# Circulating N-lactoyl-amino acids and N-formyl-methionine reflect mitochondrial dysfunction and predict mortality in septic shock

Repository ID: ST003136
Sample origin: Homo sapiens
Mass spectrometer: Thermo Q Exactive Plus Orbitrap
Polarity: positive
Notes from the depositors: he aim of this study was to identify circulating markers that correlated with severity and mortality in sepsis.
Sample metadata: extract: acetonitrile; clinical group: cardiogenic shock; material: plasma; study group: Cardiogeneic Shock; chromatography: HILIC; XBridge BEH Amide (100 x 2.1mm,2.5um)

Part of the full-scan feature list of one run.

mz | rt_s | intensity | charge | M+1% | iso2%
475.132 | 242 | 4.3e5 | 1 | 30 | -
265.035 | 242 | 2.8e5 | - | - | -
302.196 | 242 | 2.5e5 | 1 | 18 | -
299.153 | 242 | 1.8e5 | - | - | -
117.113 | 242 | 1.3e5 | - | - | -
355.004 | 242 | 1.3e5 | - | - | -
380.256 | 242 | 1.1e5 | - | - | -
359.124 | 242 | 1.1e5 | - | - | -
297.137 | 242 | 8.8e4 | - | - | -
199.001 | 242 | 4.7e4 | - | - | -
112.087 | 242 | 3.2e4 | - | - | -
157.076 | 244 | 7.6e5 | 1 | 6 | -
206.095 | 244 | 6.6e5 | - | - | -
170.060 | 244 | 5.2e5 | - | - | -
175.086 | 244 | 5.1e5 | 1 | 12 | -
431.168 | 244 | 4.1e5 | - | - | -
117.057 | 244 | 3.6e5 | 1 | 17 | -
143.073 | 244 | 3.2e5 | - | - | -
219.076 | 244 | 2.9e5 | - | - | -
189.068 | 244 | 2.6e5 | - | - | -
701.204 | 244 | 2.6e5 | - | - | -
201.066 | 244 | 2.3e5 | - | - | -
218.092 | 244 | 2.2e5 | - | - | -
346.155 | 244 | 2.1e5 | - | - | -
679.222 | 244 | 2.0e5 | - | - | -
158.084 | 244 | 1.8e5 | - | - | -
115.054 | 244 | 1.7e5 | - | - | -
142.065 | 244 | 1.7e5 | - | - | -
338.150 | 244 | 1.4e5 | - | - | -
160.076 | 244 | 1.3e5 | - | - | -
173.071 | 244 | 1.2e5 | - | - | -
174.055 | 244 | 1.1e5 | - | - | -
145.076 | 244 | 1.0e5 | - | - | -
156.077 | 244 | 9.6e4 | - | - | -
517.331 | 244 | 8.7e4 | - | - | -
607.312 | 244 | 8.6e4 | - | - | -
136.062 | 244 | 7.3e4 | - | - | -
109.076 | 244 | 6.3e4 | - | - | -
279.159 | 244 | 4.9e4 | - | - | -
357.001 | 244 | 4.5e4 | - | - | -
116.082 | 244 | 4.2e4 | - | - | -
560.306 | 245 | 7.8e5 | 1 | 29 | -
995.966 | 245 | 4.1e5 | - | - | -
565.261 | 245 | 3.6e5 | 1 | 44 | -
77.038 | 245 | 1.8e5 | - | - | -
587.243 | 245 | 1.7e5 | - | - | -
813.857 | 245 | 1.5e5 | - | - | -
453.151 | 245 | 1.3e5 | - | - | -
829.831 | 245 | 1.1e5 | - | - | -
260.103 | 245 | 9.9e4 | - | - | -
156.102 | 245 | 7.7e4 | - | - | -
99.066 | 245 | 7.4e4 | - | - | -
314.149 | 245 | 7.2e4 | - | - | -
228.076 | 245 | 7.1e4 | - | - | -
95.024 | 245 | 5.1e4 | - | - | -
392.287 | 245 | 4.0e4 | - | - | -
760.584 | 246 | 2.1e5 | 1 | 48 | -
782.568 | 246 | 1.8e5 | - | - | -
74.024 | 246 | 1.3e5 | - | - | -
427.207 | 246 | 8.4e4 | - | - | -
708.358 | 246 | 8.3e4 | - | - | -
385.219 | 246 | 6.3e4 | - | - | -
784.581 | 246 | 5.1e4 | - | - | -
190.086 | 247 | 8.3e5 | 1 | 14 | -
956.956 | 247 | 5.9e5 | 1 | 30 | -
207.112 | 247 | 4.7e5 | - | - | -
88.076 | 247 | 4.2e5 | - | - | -
758.569 | 247 | 3.7e5 | 1 | 47 | -
93.070 | 247 | 3.3e5 | - | - | -
148.076 | 247 | 2.4e5 | - | - | -
115.075 | 247 | 2.2e5 | - | - | -
102.046 | 247 | 1.9e5 | - | - | -
253.056 | 247 | 1.8e5 | - | - | -
933.978 | 247 | 1.5e5 | - | - | -
105.070 | 247 | 1.4e5 | - | - | -
786.599 | 247 | 1.3e5 | - | - | -
806.568 | 247 | 1.3e5 | - | - | -
609.327 | 247 | 1.2e5 | - | - | -
951.939 | 247 | 1.2e5 | - | - | -
104.062 | 247 | 1.1e5 | - | - | -
200.139 | 247 | 1.1e5 | - | - | -
791.874 | 247 | 1.0e5 | - | - | -
303.170 | 247 | 9.4e4 | - | - | -
119.090 | 247 | 9.1e4 | - | - | -
808.901 | 247 | 8.6e4 | - | - | -
785.806 | 247 | 8.0e4 | - | - | -
412.186 | 247 | 7.4e4 | - | - | -
74.071 | 247 | 7.3e4 | - | - | -
84.081 | 247 | 6.1e4 | - | - | -
214.143 | 247 | 6.0e4 | - | - | -
811.602 | 247 | 6.0e4 | - | - | -
98.889 | 247 | 5.8e4 | - | - | -
87.055 | 247 | 5.2e4 | - | - | -
513.299 | 247 | 5.2e4 | - | - | -
117.066 | 247 | 5.1e4 | - | - | -
89.071 | 247 | 4.4e4 | - | - | -
231.074 | 248 | 8.0e5 | 1 | 11 | -
192.065 | 248 | 7.4e5 | - | - | -
593.333 | 248 | 6.0e5 | 1 | 38 | -
912.930 | 248 | 4.1e5 | 1 | 26 | -
94.065 | 248 | 3.3e5 | - | - | -
136.076 | 248 | 3.1e5 | - | - | -
85.028 | 248 | 1.6e5 | - | - | -
595.348 | 248 | 1.5e5 | - | - | -
119.073 | 248 | 1.5e5 | - | - | -
241.128 | 248 | 1.5e5 | - | - | -
477.213 | 248 | 1.2e5 | 1 | 37 | -
743.978 | 248 | 1.1e5 | - | - | -
406.207 | 248 | 1.1e5 | - | - | -
143.082 | 248 | 9.2e4 | - | - | -
78.046 | 248 | 7.9e4 | - | - | -
810.599 | 248 | 5.8e4 | - | - | -
85.051 | 249 | 7.1e5 | - | - | -
120.076 | 249 | 6.3e5 | - | - | -
80.049 | 249 | 5.4e5 | - | - | -
94.554 | 249 | 2.7e5 | - | - | -
281.113 | 249 | 2.6e5 | - | - | -
764.877 | 249 | 1.8e5 | - | - | -
877.023 | 249 | 1.2e5 | - | - | -
234.167 | 249 | 1.2e5 | - | - | -
534.312 | 249 | 1.1e5 | - | - | -
915.994 | 249 | 1.0e5 | - | - | -
247.048 | 249 | 8.0e4 | - | - | -
263.110 | 250 | 4.2e5 | - | - | -
71.060 | 250 | 4.0e5 | - | - | -
295.187 | 250 | 3.3e5 | - | - | -
302.196 | 250 | 2.5e5 | - | - | -
765.865 | 250 | 2.1e5 | - | - | -
154.061 | 250 | 1.7e5 | - | - | -
447.260 | 250 | 1.6e5 | - | - | -
247.187 | 250 | 1.5e5 | - | - | -
296.149 | 250 | 1.5e5 | - | - | -
430.161 | 250 | 7.8e4 | - | - | -
591.317 | 252 | 7.5e5 | 1 | 41 | -
300.137 | 252 | 5.2e5 | - | - | -
446.259 | 252 | 2.9e5 | - | - | -
256.148 | 252 | 1.5e5 | - | - | -
189.159 | 252 | 9.2e4 | - | - | -
246.108 | 253 | 4.7e5 | - | - | -
402.233 | 253 | 4.4e5 | - | - | -
693.362 | 253 | 1.5e5 | - | - | -
285.084 | 253 | 1.3e5 | - | - | -
748.898 | 253 | 1.1e5 | - | - | -
981.949 | 254 | 7.3e5 | 1 | 26 | -
331.143 | 254 | 6.9e5 | 1 | 21 | -
87.093 | 254 | 1.6e5 | - | - | -
104.769 | 254 | 1.6e5 | - | - | -
133.099 | 255 | 6.5e5 | - | - | -
100.992 | 255 | 6.3e5 | - | - | -
358.207 | 255 | 4.5e5 | - | - | -
245.092 | 255 | 3.5e5 | - | - | -
100.990 | 255 | 1.8e5 | - | - | -
154.084 | 255 | 1.4e5 | - | - | -
201.102 | 255 | 9.0e4 | - | - | -
286.122 | 255 | 6.4e4 | - | - | -
86.538 | 256 | 8.3e5 | - | - | -
173.128 | 256 | 6.6e5 | 1 | 10 | -
314.181 | 256 | 4.7e5 | - | - | -
86.425 | 256 | 2.5e5 | - | - | -
227.235 | 256 | 1.2e5 | - | - | -
376.511 | 256 | 1.1e5 | - | - | -
159.076 | 256 | 7.3e4 | - | - | -
75.031 | 256 | 6.4e4 | - | - | -
97.076 | 256 | 5.6e4 | - | - | -
313.930 | 257 | 6.3e5 | 1 | 12 | -
198.719 | 257 | 3.9e5 | - | - | -
132.113 | 257 | 2.1e5 | - | - | -
531.895 | 257 | 2.0e5 | - | - | -
86.650 | 257 | 1.5e5 | - | - | -
816.822 | 257 | 1.4e5 | - | - | -
132.081 | 257 | 1.2e5 | - | - | -
704.829 | 257 | 1.1e5 | - | - | -
132.066 | 257 | 9.1e4 | - | - | -
705.433 | 257 | 9.1e4 | - | - | -
198.970 | 257 | 8.0e4 | - | - | -
92.876 | 257 | 7.1e4 | - | - | -
104.767 | 257 | 6.9e4 | - | - | -
558.883 | 259 | 7.7e5 | 1 | 11 | -
386.983 | 259 | 5.9e5 | 1 | 12 | -
818.887 | 259 | 4.6e5 | 1 | 33 | -
353.219 | 259 | 4.1e5 | 2 | 39 | -
331.941 | 259 | 3.0e5 | - | - | -
686.795 | 259 | 2.3e5 | - | - | -
759.847 | 259 | 2.1e5 | - | - | -
194.462 | 259 | 2.0e5 | - | - | -
659.804 | 259 | 2.0e5 | - | - | -
386.947 | 259 | 1.9e5 | - | - | -
794.143 | 259 | 1.9e5 | 2 | 78 | -
423.796 | 259 | 1.7e5 | - | - | -
837.889 | 259 | 1.7e5 | - | - | -
285.936 | 259 | 1.6e5 | - | - | -
558.856 | 259 | 1.4e5 | - | - | -
90.055 | 259 | 1.4e5 | - | - | -
404.994 | 259 | 1.3e5 | - | - | -
295.920 | 259 | 1.2e5 | - | - | -
422.812 | 259 | 1.2e5 | - | - | -
230.139 | 259 | 8.1e4 | - | - | -
485.832 | 259 | 7.9e4 | - | - | -
372.105 | 259 | 7.4e4 | - | - | -
255.123 | 259 | 7.4e4 | - | - | -
269.941 | 259 | 6.9e4 | - | - | -
441.807 | 259 | 6.4e4 | - | - | -
651.965 | 259 | 6.4e4 | - | - | -
93.021 | 259 | 4.8e4 | - | - | -
329.005 | 259 | 4.3e4 | - | - | -
119.086 | 259 | 4.2e4 | - | - | -
245.077 | 260 | 1.8e5 | - | - | -
121.028 | 260 | 1.7e5 | - | - | -
541.878 | 260 | 1.3e5 | - | - | -
560.306 | 260 | 1.1e5 | - | - | -
209.056 | 260 | 9.3e4 | - | - | -
196.576 | 260 | 7.1e4 | - | - | -
88.869 | 260 | 6.6e4 | - | - | -
199.180 | 260 | 6.6e4 | - | - | -
253.128 | 261 | 3.0e5 | - | - | -
270.154 | 261 | 2.5e5 | - | - | -
361.139 | 261 | 1.4e5 | - | - | -
586.359 | 261 | 1.3e5 | - | - | -
267.058 | 261 | 1.0e5 | - | - | -
275.110 | 261 | 8.2e4 | - | - | -
243.134 | 261 | 6.4e4 | - | - | -
303.170 | 261 | 4.5e4 | - | - | -
261.087 | 262 | 4.2e5 | 1 | 17 | -
92.877 | 262 | 2.8e5 | - | - | -
115.087 | 262 | 2.4e5 | - | - | -
138.091 | 262 | 2.1e5 | - | - | -
491.192 | 262 | 1.5e5 | - | - | -
263.139 | 262 | 1.2e5 | - | - | -
160.043 | 262 | 6.7e4 | - | - | -
418.142 | 262 | 6.4e4 | - | - | -
299.139 | 262 | 6.2e4 | - | - | -
219.076 | 262 | 5.7e4 | - | - | -
312.155 | 262 | 4.7e4 | - | - | -
92.989 | 262 | 4.3e4 | - | - | -
202.118 | 263 | 7.7e5 | - | - | -
242.100 | 263 | 3.8e5 | - | - | -
209.102 | 263 | 3.6e5 | - | - | -
478.112 | 263 | 2.6e5 | - | - | -
231.084 | 263 | 1.7e5 | - | - | -
182.082 | 263 | 1.4e5 | - | - | -
408.179 | 263 | 1.0e5 | - | - | -
898.935 | 263 | 1.0e5 | - | - | -
164.070 | 263 | 9.1e4 | - | - | -
218.092 | 263 | 7.8e4 | - | - | -
786.599 | 263 | 7.2e4 | - | - | -
783.572 | 263 | 7.2e4 | 1 | 57 | -
226.128 | 263 | 6.1e4 | - | - | -
122.060 | 263 | 5.9e4 | - | - | -
115.050 | 263 | 5.4e4 | - | - | -
130.159 | 263 | 4.2e4 | - | - | -
70.065 | 263 | 4.0e4 | - | - | -
221.092 | 264 | 8.5e5 | - | - | -
160.097 | 264 | 7.7e5 | - | - | -
101.105 | 264 | 2.1e5 | - | - | -
445.217 | 264 | 1.6e5 | - | - | -
237.087 | 264 | 1.5e5 | - | - | -
142.086 | 264 | 1.0e5 | - | - | -
291.191 | 264 | 9.7e4 | - | - | -
279.134 | 264 | 9.4e4 | - | - | -
997.947 | 264 | 8.8e4 | - | - | -
761.589 | 264 | 5.9e4 | - | - | -
201.123 | 264 | 5.0e4 | - | - | -
170.092 | 264 | 3.0e4 | - | - | -
319.165 | 266 | 7.3e4 | - | - | -
275.123 | 266 | 6.1e4 | - | - | -
274.165 | 266 | 3.8e4 | - | - | -
128.045 | 266 | 3.3e4 | - | - | -
80.049 | 267 | 6.1e5 | - | - | -
132.098 | 267 | 4.7e5 | 1 | 7 | -
132.106 | 267 | 4.4e5 | - | - | -
199.063 | 267 | 3.7e5 | - | - | -
72.081 | 267 | 3.4e5 | - | - | -
159.149 | 267 | 1.9e5 | - | - | -
132.112 | 267 | 1.1e5 | - | - | -
115.075 | 267 | 8.9e4 | - | - | -
132.114 | 267 | 6.1e4 | - | - | -
219.134 | 267 | 4.8e4 | - | - | -
156.077 | 267 | 4.6e4 | - | - | -
348.238 | 267 | 3.5e4 | - | - | -
135.109 | 267 | 3.1e4 | - | - | -
148.097 | 268 | 7.5e5 | - | - | -
88.076 | 268 | 7.1e5 | - | - | -
114.066 | 268 | 6.3e5 | 1 | 6 | -
205.155 | 268 | 4.7e5 | 1 | 10 | -
86.099 | 268 | 4.2e5 | - | - | -
906.939 | 268 | 4.1e5 | 1 | 34 | -
279.097 | 268 | 3.9e5 | 1 | 15 | -
172.097 | 268 | 3.4e5 | - | - | -
301.079 | 268 | 2.0e5 | - | - | -
220.108 | 268 | 1.7e5 | - | - | -
337.175 | 268 | 1.6e5 | - | - | -
86.100 | 268 | 1.4e5 | - | - | -
176.066 | 268 | 1.2e5 | - | - | -
127.050 | 268 | 1.0e5 | - | - | -
353.191 | 268 | 7.7e4 | - | - | -
221.045 | 268 | 7.2e4 | - | - | -
158.081 | 268 | 7.1e4 | - | - | -
806.568 | 268 | 6.2e4 | - | - | -
215.103 | 268 | 6.0e4 | - | - | -
127.086 | 268 | 5.9e4 | - | - | -
924.950 | 268 | 5.8e4 | - | - | -
136.062 | 268 | 5.5e4 | - | - | -
188.128 | 268 | 5.2e4 | - | - | -
156.065 | 268 | 4.8e4 | - | - | -
126.066 | 268 | 4.7e4 | - | - | -
934.952 | 268 | 4.2e4 | - | - | -
97.065 | 268 | 3.9e4 | - | - | -
500.094 | 268 | 3.2e4 | - | - | -
82.052 | 268 | 3.0e4 | - | - | -
186.112 | 269 | 3.8e5 | - | - | -
192.123 | 269 | 2.5e5 | - | - | -
222.097 | 269 | 1.5e5 | - | - | -
189.123 | 269 | 5.1e4 | - | - | -
192.102 | 269 | 4.8e4 | - | - | -
338.151 | 269 | 4.7e4 | - | - | -
117.102 | 269 | 4.4e4 | - | - | -
155.010 | 269 | 4.4e4 | - | - | -
171.113 | 269 | 3.0e4 | - | - | -
120.066 | 269 | 3.0e4 | - | - | -
204.087 | 270 | 3.6e5 | 1 | 9 | -
129.102 | 270 | 1.9e5 | - | - | -
186.076 | 270 | 1.3e5 | - | - | -
99.066 | 270 | 6.0e4 | - | - | -
188.049 | 272 | 8.3e5 | 1 | 5 | 7
146.081 | 272 | 6.2e5 | - | - | -
185.027 | 272 | 5.9e5 | 1 | 11 | -
168.063 | 272 | 3.1e5 | - | - | -
85.051 | 272 | 1.6e5 | - | - | -
262.038 | 272 | 1.3e5 | - | - | -
104.141 | 272 | 9.6e4 | - | - | -
125.005 | 272 | 8.8e4 | - | - | -
126.055 | 272 | 7.8e4 | - | - | -
71.060 | 272 | 7.5e4 | - | - | -
120.102 | 272 | 7.0e4 | - | - | -
173.038 | 272 | 6.9e4 | - | - | -
501.198 | 272 | 4.7e4 | - | - | -
122.096 | 272 | 3.5e4 | - | - | -
281.062 | 272 | 3.0e4 | - | - | -
114.055 | 273 | 7.1e5 | - | - | -
158.117 | 273 | 5.4e5 | 1 | 12 | -
131.106 | 273 | 4.9e5 | - | - | -
132.065 | 273 | 4.1e5 | - | - | -
85.028 | 273 | 2.7e5 | - | - | -
88.087 | 273 | 2.1e5 | - | - | -
113.082 | 273 | 2.1e5 | - | - | -
260.053 | 273 | 1.5e5 | - | - | -
154.047 | 273 | 1.2e5 | - | - | -
240.120 | 273 | 1.1e5 | - | - | -
175.057 | 273 | 1.1e5 | - | - | -
121.040 | 273 | 1.0e5 | - | - | -
270.090 | 273 | 8.3e4 | - | - | -
134.031 | 273 | 8.2e4 | - | - | -
243.139 | 273 | 8.0e4 | - | - | -
147.022 | 273 | 4.6e4 | - | - | -
217.118 | 273 | 4.0e4 | - | - | -
163.053 | 273 | 3.9e4 | - | - | -
108.044 | 273 | 3.8e4 | - | - | -
119.126 | 273 | 3.4e4 | - | - | -
315.165 | 273 | 3.2e4 | - | - | -
112.076 | 273 | 3.1e4 | - | - | -
89.035 | 273 | 3.0e4 | - | - | -
102.055 | 274 | 6.9e5 | - | - | -
105.104 | 274 | 6.2e5 | - | - | -
148.042 | 274 | 3.2e5 | - | - | -
144.065 | 274 | 3.1e5 | - | - | -
87.026 | 274 | 2.5e5 | - | - | -
102.037 | 274 | 2.3e5 | - | - | -
151.058 | 274 | 2.3e5 | - | - | -
200.128 | 274 | 2.2e5 | - | - | -
151.055 | 274 | 9.1e4 | - | - | -
430.161 | 274 | 9.1e4 | - | - | -
146.027 | 274 | 9.0e4 | - | - | -
261.217 | 274 | 6.7e4 | - | - | -
951.911 | 274 | 6.6e4 | - | - | -
222.155 | 274 | 6.4e4 | - | - | -
627.167 | 274 | 6.4e4 | - | - | -
287.219 | 274 | 5.9e4 | - | - | -
159.065 | 274 | 5.7e4 | - | - | -
948.893 | 274 | 5.7e4 | - | - | -
873.775 | 274 | 5.6e4 | - | - | -
219.136 | 274 | 5.5e4 | - | - | -
166.053 | 274 | 4.6e4 | - | - | -
213.160 | 274 | 4.0e4 | - | - | -
124.076 | 274 | 4.0e4 | - | - | -
168.096 | 274 | 3.6e4 | - | - | -
74.024 | 274 | 3.1e4 | - | - | -
246.095 | 275 | 2.7e5 | - | - | -
194.022 | 275 | 2.4e5 | - | - | -
243.183 | 275 | 2.3e5 | - | - | -
148.114 | 275 | 1.9e5 | - | - | -
224.113 | 275 | 1.1e5 | - | - | -
245.180 | 275 | 9.7e4 | - | - | -
88.870 | 275 | 9.3e4 | - | - | -
178.089 | 275 | 6.9e4 | - | - | -
161.063 | 275 | 6.0e4 | - | - | -
915.759 | 275 | 5.0e4 | - | - | -
157.061 | 275 | 4.3e4 | - | - | -
780.872 | 276 | 1.1e5 | - | - | -
147.076 | 276 | 4.9e4 | - | - | -
408.099 | 276 | 4.2e4 | - | - | -
